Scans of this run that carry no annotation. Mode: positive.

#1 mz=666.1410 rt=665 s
438.2906 = 100 | 447.2936 = 99 | 467.3133 = 71 | 505.3341 = 66 | 563.3813 = 63 | 409.2697 = 63 | 438.7902 = 54 | 232.1145 = 52 | 554.3728 = 49 | 496.8317 = 46 | 409.7681 = 45 | 621.4265 = 40 | 117.0916 = 40 | 663.4802 = 40 | 331.2066 = 37 | 203.0925 = 35 | 380.2509 = 35 | 261.1368 = 35

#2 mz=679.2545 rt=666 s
365.1378 = 100 | 337.1061 = 61 | 366.1417 = 28 | 677.4077 = 11 | 338.1096 = 9 | 288.8799 = 9 | 270.8723 = 4 | 186.1262 = 3

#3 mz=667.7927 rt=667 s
667.7928 = 100 | 409.2706 = 3 | 447.2978 = 3 | 505.3403 = 3 | 621.4165 = 3 | 389.2524 = 3 | 438.2917 = 2 | 351.2261 = 2 | 563.3788 = 2 | 117.0913 = 2 | 438.7901 = 2 | 380.2455 = 2 | 467.3122 = 1 | 496.8319 = 1 | 496.3275 = 1 | 448.2965 = 1 | 313.1984 = 1 | 331.2123 = 1

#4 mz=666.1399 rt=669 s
447.2957 = 100 | 438.2915 = 95 | 505.3425 = 73 | 389.2531 = 68 | 409.2693 = 67 | 467.3096 = 59 | 621.4139 = 57 | 563.3766 = 56 | 467.8078 = 51 | 525.3503 = 45 | 496.3338 = 37 | 117.0924 = 35 | 371.2449 = 33 | 409.7724 = 33 | 313.1975 = 32 | 380.2472 = 31 | 175.1354 = 28 | 438.7957 = 27

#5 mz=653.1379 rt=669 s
337.1054 = 100 | 108.0864 = 33 | 338.1087 = 21 | 175.1329 = 19 | 117.0913 = 18 | 233.1773 = 17 | 563.3841 = 16 | 447.2971 = 15 | 157.1218 = 15 | 621.4232 = 12 | 505.3376 = 11 | 115.0757 = 11 | 137.1074 = 10 | 166.1277 = 10 | 389.2540 = 10 | 429.2845 = 7 | 564.3926 = 6 | 339.1090 = 6

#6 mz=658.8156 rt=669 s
438.2906 = 100 | 409.2718 = 67 | 380.2484 = 63 | 447.2958 = 58 | 496.3345 = 57 | 389.2536 = 49 | 467.8157 = 44 | 525.3513 = 41 | 467.3105 = 39 | 438.7924 = 38 | 621.4252 = 36 | 505.3378 = 35 | 409.7722 = 31 | 175.1330 = 31 | 117.0907 = 31 | 496.8354 = 30 | 563.3788 = 30 | 554.3790 = 27

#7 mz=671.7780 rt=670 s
668.1264 = 100 | 668.4620 = 83 | 668.7951 = 47 | 667.7933 = 11 | 669.1322 = 10 | 621.4214 = 5 | 669.4448 = 4 | 307.0922 = 3 | 174.0730 = 3 | 668.0460 = 2 | 286.8877 = 2 | 209.0328 = 2 | 203.0956 = 2

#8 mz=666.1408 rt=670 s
447.2971 = 100 | 409.2710 = 92 | 505.3380 = 82 | 563.3775 = 79 | 467.3108 = 74 | 496.3336 = 74 | 621.4238 = 73 | 438.2881 = 72 | 438.7899 = 58 | 389.2530 = 57 | 380.2460 = 54 | 525.3541 = 45 | 554.3754 = 44 | 186.1246 = 39 | 175.1348 = 39 | 203.0939 = 35 | 331.2059 = 34 | 496.8351 = 33

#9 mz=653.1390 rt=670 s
337.1065 = 100 | 117.0916 = 23 | 108.0860 = 22 | 175.1317 = 22 | 137.1074 = 20 | 338.1106 = 19 | 157.1225 = 16 | 447.2932 = 15 | 166.1273 = 14 | 505.3414 = 12 | 563.3798 = 11 | 233.1772 = 11 | 87.0457 = 8 | 389.2508 = 7 | 115.0756 = 7 | 621.4231 = 7 | 195.1520 = 7 | 331.2122 = 7

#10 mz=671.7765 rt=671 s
668.1259 = 100 | 668.4611 = 84 | 668.7952 = 41 | 667.7925 = 17 | 669.1260 = 12 | 621.4235 = 4 | 669.4626 = 4 | 667.4592 = 4 | 247.0483 = 3 | 286.8849 = 3 | 174.0723 = 3 | 249.0668 = 2 | 563.3917 = 2

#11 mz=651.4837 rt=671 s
337.1068 = 100 | 648.1068 = 25 | 108.0852 = 25 | 648.4474 = 24 | 137.1074 = 24 | 157.1225 = 23 | 117.0919 = 23 | 175.1334 = 21 | 338.1106 = 18 | 621.4230 = 18 | 447.2933 = 16 | 505.3375 = 15 | 115.0737 = 14 | 166.1282 = 13 | 87.0441 = 13 | 563.3842 = 12 | 389.2544 = 11 | 233.1761 = 10

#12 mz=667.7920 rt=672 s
667.7923 = 100 | 447.2944 = 3 | 409.2701 = 3 | 389.2528 = 3 | 380.2461 = 3 | 438.2902 = 3 | 505.3382 = 2 | 563.3795 = 2 | 467.3138 = 2 | 621.4218 = 2 | 467.8120 = 2 | 496.3318 = 2 | 117.0911 = 2 | 496.8365 = 1 | 525.3570 = 1 | 409.7692 = 1 | 622.4261 = 1 | 313.2012 = 1

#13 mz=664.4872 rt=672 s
438.2893 = 100 | 409.2700 = 93 | 447.2944 = 91 | 467.3112 = 80 | 496.3316 = 67 | 621.4241 = 66 | 389.2547 = 65 | 563.3772 = 61 | 525.3508 = 60 | 175.1339 = 50 | 505.3389 = 49 | 380.2504 = 44 | 438.7923 = 44 | 467.8121 = 42 | 409.7721 = 41 | 351.2253 = 40 | 496.8361 = 40 | 554.3713 = 38

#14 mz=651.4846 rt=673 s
337.1074 = 100 | 108.0861 = 25 | 117.0925 = 21 | 175.1339 = 18 | 505.3388 = 18 | 648.4473 = 18 | 389.2533 = 17 | 338.1117 = 16 | 157.1214 = 15 | 137.1081 = 14 | 563.3796 = 14 | 166.1281 = 13 | 447.2948 = 13 | 233.1762 = 12 | 115.0762 = 11 | 648.7803 = 11 | 649.4616 = 9 | 87.0474 = 8

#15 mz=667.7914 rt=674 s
667.7927 = 100 | 447.2956 = 3 | 621.4228 = 3 | 438.2899 = 3 | 409.2685 = 2 | 389.2522 = 2 | 505.3340 = 2 | 467.3106 = 2 | 563.3782 = 2 | 496.3334 = 2 | 331.2129 = 1 | 438.7922 = 1 | 467.8121 = 1 | 117.0930 = 1 | 175.1327 = 1 | 525.3582 = 1 | 351.2247 = 1 | 371.2455 = 1

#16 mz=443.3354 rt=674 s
443.3349 = 100 | 352.6788 = 11 | 441.3229 = 9 | 353.1858 = 6 | 389.1707 = 5

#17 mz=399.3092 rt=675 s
399.3088 = 100 | 397.2971 = 13 | 115.9651 = 9 | 352.6900 = 7 | 133.9762 = 6 | 264.0994 = 5 | 353.1780 = 5

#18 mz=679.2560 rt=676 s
365.1377 = 100 | 337.1072 = 52 | 366.1414 = 24 | 677.1196 = 21 | 338.1086 = 16 | 677.4584 = 15 | 676.7925 = 13 | 677.4222 = 11 | 447.2941 = 6 | 438.2895 = 6 | 467.2997 = 5 | 438.7846 = 5 | 380.2482 = 4 | 621.4237 = 4 | 525.8555 = 4

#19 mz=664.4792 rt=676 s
447.2956 = 100 | 467.3091 = 86 | 438.2929 = 80 | 389.2552 = 79 | 438.7899 = 77 | 505.3351 = 76 | 563.3816 = 75 | 621.4177 = 74 | 496.3333 = 74 | 409.7709 = 67 | 409.2692 = 64 | 380.2478 = 63 | 495.2664 = 50 | 117.0916 = 44 | 551.3291 = 42 | 467.8130 = 40 | 175.1340 = 40 | 564.3807 = 38

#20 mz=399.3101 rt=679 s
399.3114 = 100 | 352.6850 = 12 | 397.2959 = 9 | 115.9636 = 6

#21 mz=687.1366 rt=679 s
687.1380 = 100 | 409.2724 = 7 | 117.0910 = 5 | 467.3149 = 5 | 496.3369 = 4 | 505.3412 = 4 | 438.7954 = 3 | 496.8293 = 3 | 337.1065 = 3 | 389.2562 = 3 | 447.3010 = 3 | 679.4595 = 3 | 371.2376 = 3 | 563.3865 = 3 | 525.3460 = 2 | 677.4550 = 2 | 351.2173 = 2 | 408.2596 = 2

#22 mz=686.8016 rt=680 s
686.8035 = 100 | 447.2961 = 5 | 186.1260 = 4 | 438.2925 = 4 | 467.3159 = 4 | 621.4199 = 4 | 525.3528 = 3 | 505.3344 = 3 | 467.8080 = 3 | 496.3365 = 3 | 389.2549 = 3 | 409.2747 = 3 | 117.0919 = 3 | 337.1033 = 3 | 679.4709 = 2 | 115.0744 = 2 | 563.3770 = 2 | 342.2192 = 2

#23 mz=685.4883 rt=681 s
438.2870 = 100 | 389.2552 = 97 | 447.2966 = 88 | 679.4606 = 81 | 505.3383 = 80 | 380.2471 = 78 | 467.3147 = 76 | 496.3351 = 74 | 337.1086 = 74 | 409.2689 = 73 | 525.3524 = 68 | 409.7690 = 62 | 429.2867 = 62 | 467.8056 = 62 | 503.3202 = 54 | 563.3813 = 43 | 115.0747 = 42 | 661.4411 = 39

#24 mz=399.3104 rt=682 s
399.3112 = 100 | 115.9644 = 15 | 116.9702 = 9 | 352.6770 = 5 | 264.1016 = 5

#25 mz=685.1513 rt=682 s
447.2950 = 100 | 409.2686 = 93 | 389.2543 = 84 | 679.4632 = 83 | 505.3371 = 74 | 438.2888 = 72 | 621.4185 = 63 | 467.3117 = 60 | 496.3290 = 60 | 380.2465 = 56 | 409.7669 = 55 | 380.7523 = 51 | 117.0899 = 49 | 313.2064 = 42 | 554.3770 = 42 | 563.3702 = 41 | 467.8159 = 39 | 337.1081 = 37

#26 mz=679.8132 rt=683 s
365.1383 = 100 | 337.1060 = 58 | 438.2899 = 20 | 366.1395 = 20 | 677.1237 = 13 | 447.2974 = 13 | 505.3359 = 13 | 467.3142 = 12 | 380.2478 = 12 | 409.2628 = 12 | 496.3331 = 12 | 677.4101 = 12 | 676.7910 = 12 | 186.1246 = 12 | 525.3545 = 10 | 351.2273 = 10 | 677.4598 = 10 | 389.2504 = 8

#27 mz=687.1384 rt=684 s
687.1397 = 100 | 409.2693 = 5 | 438.2894 = 4 | 621.4188 = 4 | 679.4584 = 4 | 496.3357 = 3 | 505.3375 = 3 | 467.3139 = 3 | 117.0912 = 3 | 447.2944 = 3 | 389.2502 = 3 | 438.7908 = 2 | 313.1989 = 2 | 496.8324 = 2 | 563.3802 = 2 | 351.2317 = 2 | 371.2421 = 2 | 380.2466 = 2

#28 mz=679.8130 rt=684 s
365.1381 = 100 | 337.1057 = 65 | 438.2901 = 30 | 496.3316 = 25 | 366.1395 = 24 | 467.3130 = 23 | 409.2682 = 22 | 389.2518 = 22 | 447.2972 = 16 | 677.1216 = 14 | 380.2448 = 13 | 505.3326 = 12 | 677.4211 = 12 | 409.7681 = 12 | 338.1122 = 12 | 525.3510 = 12 | 621.4120 = 11 | 438.7939 = 11

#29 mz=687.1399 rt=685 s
687.1396 = 100 | 447.2935 = 4 | 409.2671 = 4 | 679.4638 = 4 | 467.3150 = 4 | 438.2911 = 3 | 496.3322 = 3 | 389.2495 = 3 | 505.3383 = 3 | 438.7947 = 2 | 380.2490 = 2 | 621.4245 = 2 | 467.8111 = 2 | 563.3767 = 2 | 680.4640 = 2 | 525.3466 = 2 | 157.1061 = 2 | 117.0913 = 2

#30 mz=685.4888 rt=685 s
438.2872 = 100 | 621.4223 = 97 | 679.4638 = 94 | 467.3106 = 93 | 447.2933 = 91 | 409.2684 = 88 | 505.3365 = 88 | 389.2550 = 80 | 467.8144 = 79 | 496.3336 = 76 | 563.3817 = 61 | 554.3744 = 51 | 380.2478 = 51 | 409.7710 = 50 | 680.4732 = 49 | 117.0912 = 49 | 331.2089 = 46 | 525.3571 = 45

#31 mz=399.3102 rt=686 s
399.3125 = 100 | 115.9651 = 11 | 133.9748 = 6 | 397.2950 = 6 | 352.6787 = 6 | 373.9629 = 5

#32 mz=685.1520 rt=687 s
467.3091 = 100 | 447.2967 = 88 | 409.2685 = 81 | 525.3524 = 80 | 438.2915 = 77 | 621.4227 = 73 | 563.3760 = 72 | 496.3321 = 65 | 679.4626 = 64 | 505.3432 = 61 | 389.2535 = 61 | 117.0903 = 59 | 380.2455 = 52 | 496.8297 = 45 | 331.2126 = 42 | 351.2280 = 41 | 438.7936 = 38 | 467.8140 = 36

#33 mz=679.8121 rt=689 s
365.1384 = 100 | 438.2909 = 58 | 337.1039 = 48 | 496.3331 = 32 | 380.2492 = 31 | 409.2683 = 31 | 467.3134 = 30 | 496.8327 = 26 | 447.2944 = 25 | 117.0912 = 25 | 525.3582 = 24 | 505.3390 = 24 | 366.1399 = 23 | 389.2513 = 20 | 351.2278 = 20 | 467.8135 = 19 | 438.7910 = 18 | 621.4223 = 17

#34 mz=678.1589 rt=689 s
365.1380 = 100 | 337.1057 = 52 | 438.2885 = 40 | 496.3365 = 30 | 380.2476 = 28 | 467.3093 = 28 | 366.1418 = 24 | 447.2975 = 22 | 525.3552 = 21 | 409.7683 = 19 | 467.8135 = 18 | 505.3397 = 17 | 409.2684 = 17 | 389.2530 = 16 | 438.7923 = 16 | 554.3755 = 16 | 496.8288 = 15 | 186.1231 = 14

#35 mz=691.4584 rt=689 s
687.8069 = 100 | 688.1406 = 65 | 688.4781 = 31 | 687.4761 = 24 | 688.8137 = 6 | 563.3776 = 6 | 687.1354 = 5 | 679.4670 = 5 | 505.3380 = 4 | 261.1324 = 4 | 174.0712 = 4 | 447.3018 = 4 | 539.2726 = 4 | 597.3147 = 4 | 247.0485 = 4 | 249.0556 = 4 | 307.1032 = 3 | 203.0904 = 3

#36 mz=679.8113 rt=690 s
365.1365 = 100 | 337.1050 = 46 | 409.2716 = 44 | 467.3086 = 41 | 438.2896 = 38 | 380.2490 = 30 | 438.7910 = 30 | 389.2546 = 29 | 447.2938 = 28 | 496.3309 = 25 | 366.1396 = 24 | 505.3385 = 20 | 351.2270 = 20 | 525.3540 = 19 | 409.7708 = 19 | 467.8117 = 17 | 175.1327 = 15 | 563.3801 = 15

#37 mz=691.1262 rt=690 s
687.4731 = 100 | 687.8093 = 82 | 688.1415 = 36 | 687.1402 = 16 | 688.4747 = 13 | 688.8119 = 4 | 679.4632 = 3 | 686.8133 = 2 | 505.3324 = 2 | 687.5638 = 2 | 389.2501 = 2

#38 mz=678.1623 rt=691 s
365.1384 = 100 | 337.1079 = 48 | 467.3111 = 35 | 496.3304 = 34 | 409.2689 = 33 | 447.2968 = 32 | 525.3574 = 29 | 438.2906 = 29 | 380.2462 = 28 | 467.8122 = 22 | 117.0914 = 21 | 389.2552 = 20 | 409.7723 = 19 | 366.1385 = 19 | 438.7880 = 18 | 505.3389 = 16 | 351.2287 = 15 | 186.1241 = 13

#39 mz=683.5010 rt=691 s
409.2685 = 100 | 438.2885 = 91 | 447.2943 = 78 | 467.3110 = 76 | 496.3344 = 75 | 679.4633 = 58 | 438.7913 = 57 | 389.2523 = 56 | 505.3367 = 56 | 621.4223 = 55 | 563.3793 = 54 | 380.2517 = 54 | 409.7691 = 49 | 525.3510 = 43 | 525.8557 = 42 | 117.0907 = 41 | 467.8124 = 40 | 351.2265 = 38

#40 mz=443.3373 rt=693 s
443.3369 = 100 | 441.3194 = 11 | 389.1772 = 8 | 399.2418 = 6 | 352.6757 = 5

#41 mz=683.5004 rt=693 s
438.2882 = 100 | 467.3090 = 85 | 409.2689 = 82 | 496.3342 = 79 | 438.7921 = 71 | 447.2948 = 69 | 380.2456 = 61 | 496.8378 = 61 | 505.3385 = 56 | 679.4656 = 55 | 365.1390 = 47 | 389.2513 = 45 | 621.4219 = 45 | 563.3790 = 44 | 525.3533 = 41 | 366.1378 = 40 | 371.2429 = 39 | 467.8121 = 38

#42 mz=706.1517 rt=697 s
706.1520 = 100 | 365.1380 = 64 | 366.1377 = 11 | 409.2654 = 8 | 117.0901 = 4 | 380.2530 = 3 | 438.2855 = 3 | 525.8558 = 3 | 437.2827 = 3 | 467.3114 = 3 | 496.3292 = 3 | 505.3390 = 2 | 563.3759 = 2

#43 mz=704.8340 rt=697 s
365.1376 = 100 | 366.1367 = 21 | 157.1195 = 10 | 389.2484 = 9 | 467.3103 = 9 | 447.2891 = 8 | 496.8336 = 8 | 679.4568 = 7 | 438.2878 = 7 | 525.3478 = 6 | 505.3312 = 6

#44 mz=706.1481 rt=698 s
706.1501 = 100 | 365.1380 = 46 | 366.1413 = 12 | 505.3355 = 5 | 447.2955 = 4 | 467.3069 = 4 | 679.4691 = 4 | 175.1322 = 3 | 342.2258 = 3 | 467.8129 = 3 | 380.2527 = 3 | 563.3822 = 3 | 525.3479 = 3 | 409.2669 = 3 | 186.1235 = 2 | 438.2837 = 2 | 351.2296 = 2 | 621.4269 = 2

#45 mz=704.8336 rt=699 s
365.1380 = 100 | 409.2696 = 22 | 366.1398 = 18 | 467.3077 = 17 | 496.3319 = 15 | 621.4276 = 13 | 447.2985 = 12 | 389.2563 = 11 | 467.8085 = 11 | 505.3378 = 11 | 679.4743 = 10 | 438.2820 = 10 | 351.2292 = 9 | 233.1787 = 9 | 525.3547 = 9 | 525.8505 = 9 | 563.3752 = 9 | 438.7773 = 8

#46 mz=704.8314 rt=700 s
365.1377 = 100 | 366.1413 = 31 | 438.2887 = 21 | 409.2724 = 17 | 679.4599 = 15 | 467.3053 = 15 | 505.3332 = 15 | 447.2956 = 15 | 389.2530 = 12 | 621.4265 = 12 | 380.2448 = 12 | 496.3237 = 11 | 525.3574 = 11 | 506.3404 = 11 | 371.2469 = 11 | 554.8770 = 10 | 438.7795 = 9 | 313.2018 = 9

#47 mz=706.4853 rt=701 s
706.4857 = 100 | 365.1361 = 17 | 438.2876 = 5 | 467.3096 = 4 | 447.2963 = 4 | 409.2683 = 3 | 563.3742 = 3 | 366.1415 = 3 | 679.4655 = 3 | 389.2551 = 3 | 505.3390 = 3 | 438.7955 = 2 | 496.8350 = 2 | 496.3352 = 2 | 621.4265 = 2 | 525.8528 = 2 | 380.2498 = 2 | 409.7720 = 2

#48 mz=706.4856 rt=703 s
706.4857 = 100 | 365.1380 = 11 | 438.2899 = 4 | 409.2700 = 4 | 496.3338 = 4 | 467.3098 = 3 | 447.2988 = 3 | 525.3524 = 3 | 563.3769 = 3 | 554.3756 = 2 | 679.4628 = 2 | 505.3380 = 2 | 496.8340 = 2 | 389.2559 = 2 | 380.2436 = 2 | 366.1393 = 2 | 438.7875 = 2 | 467.8093 = 2

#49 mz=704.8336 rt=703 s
365.1392 = 100 | 438.2908 = 56 | 409.2643 = 37 | 679.4642 = 35 | 467.3069 = 32 | 389.2534 = 30 | 447.2949 = 30 | 380.2472 = 29 | 496.3316 = 28 | 366.1388 = 26 | 621.4211 = 23 | 525.3527 = 21 | 467.8148 = 21 | 554.3795 = 19 | 496.8322 = 19 | 505.3359 = 17 | 438.7920 = 16 | 409.7757 = 16

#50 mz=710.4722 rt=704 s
706.8213 = 100 | 707.1544 = 77 | 707.4890 = 37 | 365.1370 = 27 | 707.8267 = 16 | 706.4855 = 14 | 366.1390 = 7 | 708.1516 = 4 | 706.1571 = 2 | 708.4927 = 2

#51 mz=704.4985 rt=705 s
365.1391 = 100 | 438.2908 = 59 | 409.2659 = 51 | 467.3118 = 39 | 380.2465 = 37 | 447.2914 = 36 | 438.7915 = 36 | 496.3333 = 35 | 467.8154 = 33 | 505.3391 = 32 | 621.4216 = 32 | 525.3524 = 28 | 679.4679 = 26 | 554.3745 = 24 | 525.8575 = 23 | 563.3823 = 21 | 389.2516 = 21 | 680.4658 = 20

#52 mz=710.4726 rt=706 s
706.8200 = 100 | 707.1541 = 71 | 707.4861 = 31 | 365.1373 = 17 | 706.4880 = 16 | 707.8222 = 11 | 366.1393 = 5 | 708.1581 = 4 | 706.7419 = 3

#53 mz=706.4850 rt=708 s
706.4849 = 100 | 365.1371 = 7 | 438.2895 = 4 | 467.3096 = 3 | 447.2957 = 3 | 496.3294 = 3 | 409.2657 = 3 | 621.4191 = 2 | 389.2535 = 2 | 679.4639 = 2 | 380.2470 = 2 | 505.3354 = 2 | 525.3515 = 2 | 563.3786 = 2 | 496.8332 = 2 | 554.3708 = 2 | 438.7917 = 2 | 467.8155 = 2

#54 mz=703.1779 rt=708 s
467.3085 = 100 | 438.2889 = 88 | 525.3517 = 88 | 409.2646 = 84 | 365.1366 = 72 | 679.4624 = 68 | 496.3293 = 59 | 380.2484 = 54 | 389.2531 = 53 | 563.3802 = 52 | 621.4243 = 49 | 117.0896 = 48 | 447.2924 = 46 | 505.3376 = 45 | 438.7912 = 42 | 313.1998 = 38 | 467.8094 = 36 | 583.3901 = 36

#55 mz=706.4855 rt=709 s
706.4851 = 100 | 365.1368 = 5 | 409.2702 = 4 | 447.2954 = 3 | 467.3095 = 3 | 496.3297 = 3 | 438.2872 = 2 | 389.2501 = 2 | 679.4633 = 2 | 505.3360 = 2 | 380.2479 = 2 | 371.2429 = 2 | 563.3798 = 2 | 525.3514 = 2 | 621.4213 = 2 | 467.8160 = 2 | 380.7457 = 1 | 438.7892 = 1

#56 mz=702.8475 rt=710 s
496.3302 = 100 | 409.2681 = 97 | 467.3089 = 96 | 438.2871 = 87 | 447.2952 = 80 | 389.2513 = 80 | 380.2457 = 76 | 621.4186 = 70 | 525.3491 = 68 | 438.7906 = 66 | 467.8077 = 65 | 505.3357 = 62 | 679.4642 = 55 | 365.1373 = 54 | 525.8532 = 48 | 554.3748 = 48 | 186.1245 = 44 | 563.3788 = 43

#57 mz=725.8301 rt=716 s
725.8337 = 100 | 496.8399 = 7 | 706.4911 = 6 | 175.1330 = 5 | 706.1484 = 5 | 679.4590 = 5 | 467.3143 = 5 | 496.3275 = 5 | 429.2853 = 5 | 438.2827 = 4

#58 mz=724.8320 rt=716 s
724.8229 = 100 | 554.3720 = 18 | 706.8163 = 13 | 438.7877 = 12 | 389.2543 = 12 | 438.2925 = 11 | 337.1071 = 10

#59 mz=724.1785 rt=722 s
525.3510 = 100 | 409.2638 = 99 | 380.2475 = 83 | 496.3342 = 75 | 438.2857 = 68 | 447.2920 = 63 | 467.8021 = 58 | 496.8298 = 54 | 186.1245 = 52

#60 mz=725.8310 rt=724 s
725.8292 = 100 | 467.3057 = 3 | 380.2502 = 3 | 621.4200 = 2 | 496.3331 = 2 | 525.8587 = 2 | 409.2709 = 2 | 175.1325 = 2 | 99.0787 = 1 | 438.2891 = 1 | 125.0856 = 1 | 389.2521 = 1 | 351.2169 = 1 | 583.3680 = 1

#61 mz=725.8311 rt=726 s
725.8298 = 100 | 351.2257 = 2 | 117.0913 = 2 | 496.3270 = 2 | 380.2430 = 2 | 447.2932 = 1 | 467.3034 = 1 | 621.4225 = 1 | 233.1726 = 1

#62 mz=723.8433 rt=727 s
438.2899 = 100 | 525.3500 = 98 | 554.3636 = 90 | 389.2516 = 68 | 679.4570 = 64 | 563.3766 = 62 | 467.3138 = 54 | 409.7643 = 49 | 496.3391 = 49

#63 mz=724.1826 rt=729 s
467.3106 = 100 | 409.2694 = 85 | 438.2832 = 84 | 496.3313 = 54 | 505.3339 = 48 | 554.3800 = 47 | 117.0901 = 46 | 389.2496 = 40 | 438.7914 = 39 | 554.8755 = 39 | 467.8034 = 37 | 622.4235 = 36 | 526.3503 = 36 | 621.4214 = 33 | 409.7726 = 31 | 447.2865 = 31 | 524.3389 = 31 | 337.1046 = 30

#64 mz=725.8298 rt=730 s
725.8311 = 100 | 496.3270 = 1 | 706.4836 = 1 | 447.2955 = 1 | 525.3490 = 1 | 679.4601 = 1 | 496.8326 = 1 | 409.2695 = 1 | 380.2404 = 1 | 706.8167 = 1 | 438.2872 = 1 | 505.3377 = 1 | 621.4142 = 1 | 409.7576 = 1 | 563.3745 = 1 | 554.8846 = 1 | 583.3890 = 1 | 467.2982 = 1

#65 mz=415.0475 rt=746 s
149.0592 = 100 | 105.0333 = 29 | 283.0239 = 26 | 238.9993 = 19 | 150.9840 = 12 | 212.9842 = 11 | 150.0629 = 9 | 195.0105 = 9 | 230.9955 = 6 | 265.0162 = 6 | 168.9943 = 5 | 284.0300 = 5 | 194.9746 = 4 | 177.0002 = 4 | 220.9898 = 4 | 257.0068 = 3

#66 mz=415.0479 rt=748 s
149.0595 = 100 | 105.0339 = 22 | 283.0260 = 22 | 238.9994 = 19 | 212.9835 = 10 | 150.0638 = 9 | 150.9834 = 9 | 195.0094 = 9 | 265.0153 = 5 | 220.9892 = 4 | 168.9940 = 4 | 257.0103 = 4 | 194.9749 = 4 | 106.0347 = 3 | 284.0292 = 3 | 230.9935 = 3 | 240.0027 = 3 | 176.9979 = 2

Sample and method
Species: Homo sapiens
Mass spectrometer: maXis
Study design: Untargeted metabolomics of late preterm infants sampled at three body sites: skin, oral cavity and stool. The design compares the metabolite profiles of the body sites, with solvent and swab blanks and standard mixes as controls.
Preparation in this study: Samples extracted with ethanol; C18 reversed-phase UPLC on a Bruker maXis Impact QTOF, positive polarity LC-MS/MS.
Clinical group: healthy late preterm infant
Method: C18 RP-UPLC maXis Impact positive mode
Material: skin swab
Tags: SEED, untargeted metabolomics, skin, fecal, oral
